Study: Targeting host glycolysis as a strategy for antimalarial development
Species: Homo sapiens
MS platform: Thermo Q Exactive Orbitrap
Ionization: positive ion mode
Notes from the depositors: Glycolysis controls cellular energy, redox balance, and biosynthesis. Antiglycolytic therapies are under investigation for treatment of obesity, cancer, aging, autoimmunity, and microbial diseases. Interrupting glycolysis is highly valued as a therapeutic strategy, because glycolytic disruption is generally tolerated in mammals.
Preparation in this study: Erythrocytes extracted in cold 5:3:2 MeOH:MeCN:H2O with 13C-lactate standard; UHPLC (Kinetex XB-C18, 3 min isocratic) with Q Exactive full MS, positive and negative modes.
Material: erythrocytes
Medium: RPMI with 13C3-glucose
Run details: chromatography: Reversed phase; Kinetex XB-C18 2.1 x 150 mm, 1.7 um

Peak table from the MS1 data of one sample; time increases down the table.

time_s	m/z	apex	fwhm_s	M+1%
64	454.912	1.6e5	3	-
64	320.934	1.5e5	3	-
64	538.874	1.5e5	3	-
64	418.874	1.3e5	3	-
64	141.139	1.0e5	4	-
64	177.996	9.9e4	3	-
65	237.146	2.6e5	10	-
65	712.816	2.5e5	3	-
65	628.855	2.2e5	3	-
65	476.907	1.9e5	3	-
65	238.903	1.7e5	4	-
65	152.947	1.6e5	4	-
65	864.765	1.5e5	3	-
65	696.843	1.5e5	3	-
65	662.802	1.3e5	3	-
65	111.040	1.3e5	9	-
65	544.894	1.3e5	3	-
65	554.848	1.1e5	3	-
66	728.791	2.8e5	4	-
66	608.790	2.6e5	3	-
66	96.043	2.6e5	9	-
66	744.765	2.5e5	3	-
66	458.839	2.5e5	3	-
66	374.877	2.0e5	3	-
66	812.752	2.0e5	3	-
66	220.935	1.9e5	3	-
66	796.778	1.8e5	3	-
66	780.804	1.7e5	3	-
66	510.852	1.5e5	3	-
66	390.851	1.2e5	3	-
66	526.826	1.2e5	3	-
66	594.814	1.2e5	3	-
66	309.203	1.1e5	6	-
66	730.787	9.6e4	3	-
66	336.844	2.5e5	3	-
66	540.803	2.5e5	3	-
66	498.901	1.9e5	5	-
66	188.052	1.8e5	5	-
66	185.042	1.8e5	7	-
66	692.752	1.8e5	3	-
66	828.726	1.7e5	3	-
66	760.739	1.6e5	3	-
66	106.027	1.6e5	5	-
66	313.036	1.5e5	5	-
66	183.074	1.4e5	5	-
66	298.187	1.4e5	3	-
66	880.739	1.2e5	3	-
66	566.888	1.2e5	3	-
66	181.095	1.1e5	4	-
66	137.069	1.1e5	4	-
66	154.048	1.0e5	3	-
66	165.089	9.8e4	3	-
66	610.788	9.6e4	3	-
66	245.115	8.8e4	3	-
66	209.115	8.8e4	3	-
67	344.984	2.8e5	5	-
67	294.939	2.5e5	5	-
67	329.010	2.4e5	5	-
67	351.099	1.3e5	5	-
67	231.099	1.3e5	3	-
67	480.958	1.1e5	3	-
67	786.824	1.0e5	3	-
67	229.120	1.0e5	3	-
67	302.925	8.8e4	3	-
67	223.025	2.5e5	5	-
67	884.665	2.0e5	3	-
67	706.758	2.0e5	3	-
67	740.752	1.8e5	3	-
67	870.785	1.7e5	4	-
67	824.713	1.6e5	3	-
67	820.771	1.5e5	4	-
67	668.823	1.3e5	3	-
67	564.920	1.3e5	3	-
67	199.048	1.1e5	3	-
68	715.747	2.5e5	3	-
68	178.059	2.3e5	7	-
68	647.761	2.0e5	3	-
68	200.041	1.8e5	9	-
68	498.805	1.7e5	3	-
69	253.120	2.7e5	8	-
69	150.977	2.5e5	6	-
69	167.079	1.7e5	6	-
71	167.022	2.5e5	3	-
74	437.252	2.6e5	8	-
74	217.105	2.3e5	13	-
74	233.078	2.2e5	13	-
76	417.216	2.6e5	7	-
76	144.081	2.5e5	6	-
76	139.017	2.4e5	7	-
76	387.162	2.0e5	5	-
77	295.026	2.2e5	11	-
77	223.972	2.5e5	4	-
77	134.979	2.1e5	12	-
77	299.978	1.8e5	4	-
78	221.077	2.4e5	4	-
78	193.983	2.3e5	7	-
78	93.038	2.3e5	6	-
78	506.370	2.0e5	5	-
79	145.487	2.6e5	10	-
79	511.075	1.9e5	4	-
79	221.006	1.8e5	12	-
80	224.526	1.8e5	5	-
80	127.979	1.8e5	7	-
81	212.955	1.7e5	13	-
81	418.059	1.4e5	5	-
82	161.495	2.1e5	4	-
82	197.946	1.8e5	13	-
82	173.079	1.6e5	19	-
82	182.945	1.3e5	6	-
82	129.490	2.0e5	11	-
82	181.970	2.0e5	4	-
82	246.931	1.5e5	5	-
82	371.038	1.4e5	7	-
82	159.500	1.4e5	6	-
83	65.002	2.0e5	14	-
84	297.963	1.9e5	10	-
84	167.989	1.7e5	5	-
84	180.947	1.7e5	6	-
84	218.957	1.2e5	5	-
85	327.991	2.1e5	3	-
85	313.026	1.7e5	4	-
86	230.960	2.7e5	9	-
86	258.955	2.2e5	10	-
86	109.020	1.7e5	6	-
87	212.934	1.9e5	7	-
87	236.974	1.4e5	7	-
89	262.953	1.2e5	6	-
90	353.929	1.3e5	6	-
91	238.092	1.6e5	6	-
91	186.943	1.1e5	6	-
91	65.002	1.4e5	14	-
92	157.044	2.8e5	4	-
94	292.959	1.5e5	9	-
94	340.871	1.3e5	9	-
94	205.097	1.2e5	17	-
95	287.162	9.9e4	4	-
95	221.948	9.6e4	3	-
95	129.091	9.1e4	4	-
96	301.141	2.4e5	8	-
96	233.078	1.3e5	7	-
96	199.988	9.8e4	8	-
97	302.960	2.6e5	2	-
97	278.080	2.4e5	4	-
98	236.975	2.7e5	3	-
98	171.993	1.3e5	6	-
99	78.934	2.6e5	8	-
99	277.062	2.3e5	2	-
101	361.002	2.6e5	4	-
101	108.000	2.0e5	5	-
101	440.022	1.2e5	8	-
101	175.119	1.2e5	14	-
101	307.083	8.5e4	5	-
101	653.122	2.8e5	5	-
101	119.050	1.6e5	11	-
102	324.412	2.5e5	6	-
102	364.011	2.1e5	4	-
102	68.352	2.0e5	3	-
103	362.010	2.8e5	6	-
103	174.992	2.6e5	6	-
103	165.938	2.1e5	5	-
103	116.017	2.0e5	3	-
103	173.092	1.9e5	6	-
103	285.014	1.2e5	3	-
103	133.101	1.2e5	10	-
103	166.946	1.0e5	4	-
103	275.008	9.0e4	4	-
103	259.958	8.8e4	6	-
103	664.115	2.8e5	6	-
103	180.946	2.5e5	8	-
103	223.968	1.9e5	3	-
103	219.017	8.6e4	4	-
104	152.074	2.7e5	9	-
104	301.141	2.2e5	3	-
104	332.562	2.1e5	6	-
104	119.082	2.0e5	4	-
104	183.102	9.3e4	9	-
104	412.138	7.6e4	6	-
104	627.174	2.6e5	3	-
104	208.980	1.9e5	4	-
104	358.047	1.9e5	3	-
104	222.113	1.1e5	13	-
104	167.082	8.4e4	4	-
104	148.097	7.7e4	12	-
104	235.169	7.5e4	3	-
104	134.109	5.9e4	5	-
105	117.066	1.8e5	3	-
105	230.983	1.7e5	3	-
106	154.993	5.6e4	8	-
106	173.523	1.4e5	9	-
106	277.062	1.1e5	7	-
106	134.106	7.9e4	13	-
106	182.942	7.7e4	11	-
106	177.949	7.5e4	19	-
106	377.262	6.4e4	4	-
107	122.060	2.1e5	6	-
107	139.021	1.5e5	9	-
107	303.953	7.8e4	5	-
107	183.138	6.2e4	6	-
107	215.139	5.5e4	6	-
108	470.144	2.8e5	6	-
108	117.006	1.9e5	6	-
108	237.960	1.5e5	5	-
109	90.948	1.5e5	6	-
109	110.020	2.8e5	8	-
109	171.077	6.7e4	4	-
109	127.494	5.6e4	7	-
110	129.514	1.4e5	4	-
110	109.001	1.2e5	13	-
110	349.074	1.2e5	8	-
110	133.101	1.2e5	7	-
110	261.088	6.9e4	11	-
110	191.082	6.4e4	8	-
110	392.287	4.9e4	3	-
111	137.046	2.6e5	28	-
111	122.060	1.9e5	3	-
111	229.143	1.2e5	5	-
111	145.069	4.7e4	9	-
111	116.967	1.7e5	6	-
111	128.082	6.8e4	5	-
111	153.066	6.3e4	9	-
111	154.086	5.8e4	6	-
111	247.129	3.9e4	8	-
112	229.155	2.8e5	13	-
112	78.014	1.9e5	18	-
112	213.959	1.8e5	7	-
112	249.185	1.7e5	4	-
112	307.083	7.3e4	6	-
112	149.020	7.1e4	4	-
112	164.071	5.8e4	5	-
112	133.948	4.9e4	3	-
113	126.494	2.2e5	6	-
113	227.164	6.5e4	12	-
113	196.952	6.4e4	6	-
113	162.058	6.2e4	7	-
113	238.928	5.8e4	3	-
113	164.079	5.6e4	8	-
113	178.071	5.5e4	4	-
113	154.947	5.2e4	7	-
113	163.115	1.0e5	9	-
113	273.167	5.1e4	5	-
114	176.951	9.0e4	11	-
114	350.101	1.3e5	6	-
114	292.103	1.0e5	9	-
115	275.958	1.0e5	17	-
116	173.078	1.8e5	22	-
116	191.954	6.1e4	6	-
116	356.076	5.2e4	16	-
116	149.020	5.9e4	22	-
116	118.050	4.1e4	7	-
117	76.999	1.6e5	13	-
117	183.138	1.0e5	7	-
117	134.979	9.8e4	15	-
117	167.082	4.3e4	4	-
118	198.957	1.2e5	9	-
118	266.233	1.1e5	6	-
118	160.097	1.1e5	5	-
118	72.938	7.2e4	4	-
118	177.128	5.3e4	4	-
118	221.154	4.6e4	8	-
118	169.086	8.6e4	12	-
118	101.051	8.1e4	5	-
118	340.045	8.1e4	13	-
119	275.095	1.6e5	5	-
119	133.975	1.4e5	54	-
119	344.091	1.4e5	5	-
119	139.963	1.1e5	5	-
119	117.935	1.1e5	12	-
119	221.948	1.0e5	15	-
119	197.154	1.0e5	15	-
119	227.200	9.7e4	9	-
119	241.102	9.4e4	6	-
119	269.968	5.8e4	16	-
119	171.102	5.7e4	9	-
119	115.059	5.3e4	6	-
119	217.159	5.2e4	11	-
119	163.060	4.8e4	4	-
120	111.969	1.9e5	46	-
120	126.972	1.6e5	51	-
120	129.514	1.1e5	6	-
120	164.071	4.8e4	6	-
120	90.508	2.7e5	19	-
120	117.006	2.5e5	11	-
120	126.494	1.9e5	4	-
120	118.006	1.7e5	18	-
120	314.085	1.6e5	12	-
120	156.991	1.6e5	51	-
120	209.965	1.5e5	8	-
120	128.514	1.4e5	13	-
120	104.043	5.5e4	6	-
120	185.984	5.1e4	4	-
121	201.008	2.0e5	10	-
121	238.071	1.5e5	11	-
121	250.209	1.2e5	10	-
121	197.945	1.1e5	4	-
121	234.097	1.0e5	4	-
121	193.159	8.9e4	15	-
121	207.159	8.1e4	9	-
121	377.262	5.4e4	6	-
121	232.980	1.1e5	9	-
121	98.014	1.0e5	21	-
121	392.287	4.7e4	8	-
122	141.984	2.4e5	51	-
122	101.108	9.6e4	13	-
122	157.515	9.4e4	4	-
122	150.014	5.4e4	5	-
123	140.996	1.6e5	52	-
123	256.081	1.3e5	11	-
123	138.066	1.1e5	7	-
123	104.108	8.3e4	13	-
123	191.082	4.8e4	4	-
123	176.038	2.1e5	4	-
123	159.963	8.4e4	49	-
124	176.951	7.6e4	4	-
124	151.076	7.6e4	15	-
124	100.113	7.0e4	8	-
125	322.107	2.1e5	4	-
125	144.957	3.9e4	6	-
125	131.053	1.8e5	9	-
125	229.975	1.8e5	9	-
125	246.977	9.0e4	8	-
125	210.933	8.5e4	11	-
125	115.040	5.4e4	4	-
125	231.975	4.3e4	6	-
126	152.032	8.7e4	6	-
126	148.097	6.5e4	3	-
126	208.064	6.5e4	6	-
127	120.528	2.6e5	17	-
127	132.115	9.8e4	12	-
127	155.974	1.3e5	33	-
127	169.086	7.7e4	3	-
127	122.020	6.1e4	13	-
128	119.090	6.7e4	25	-
128	186.076	6.6e4	3	-
128	157.061	4.4e4	4	-
128	168.066	4.0e4	5	-
128	185.984	8.7e4	4	-
128	165.983	7.6e4	9	-
130	169.089	3.6e4	4	-
130	90.948	1.8e5	49	-
130	221.154	9.0e4	9	-
130	139.039	8.7e4	20	-
130	76.999	7.7e4	15	-
130	157.974	7.2e4	14	-
131	200.972	2.4e5	59	-
131	176.038	1.1e5	5	-
131	419.315	7.8e4	43	-
131	116.002	7.6e4	11	-
131	161.012	6.7e4	6	-
132	287.162	8.7e4	8	-
132	158.972	6.3e4	4	-
132	100.113	6.0e4	8	-
133	153.956	2.0e5	51	-
133	118.943	2.0e5	32	-
133	355.070	1.0e5	12	-
133	114.957	6.5e4	9	-
133	241.884	6.2e4	8	-
133	114.967	5.6e4	11	-
134	140.962	1.3e5	41	-
134	89.941	1.1e5	34	-
134	116.090	6.6e4	8	-
134	155.070	6.6e4	4	-
134	142.962	5.2e4	3	-
134	130.123	7.1e4	24	-
134	156.066	6.8e4	4	-
134	275.889	5.4e4	9	-
135	363.253	8.1e4	24	-
135	168.962	7.7e4	9	-
135	191.082	6.5e4	12	-
135	91.505	8.9e4	23	-
135	156.077	5.7e4	5	-
135	208.981	5.5e4	9	-
136	98.962	1.6e5	45	-
136	142.967	1.1e5	22	-
136	137.071	7.8e4	25	-
136	185.129	6.1e4	4	-
136	71.086	3.3e4	3	-
137	317.115	1.3e5	6	-
137	233.113	1.2e5	5	-
137	102.128	8.9e4	24	-
137	204.967	7.7e4	4	-
137	171.113	7.6e4	35	-
137	392.287	7.5e4	4	-
137	142.098	6.4e4	11	-
137	75.058	5.7e4	12	-
137	104.108	5.5e4	6	-
138	159.084	7.6e4	3	-
139	78.000	6.2e4	4	-
139	181.086	6.4e4	5	-
140	118.050	7.1e4	5	-
140	157.974	5.4e4	6	-
141	126.956	1.2e5	46	-
141	185.129	5.0e4	4	-
141	136.953	1.2e5	48	-
141	372.101	8.5e4	10	-
141	287.162	6.5e4	4	-
141	163.148	6.3e4	10	-
141	144.938	5.9e4	6	-
142	118.968	1.4e5	50	-
142	121.967	7.1e4	10	-
142	303.884	1.3e5	29	-
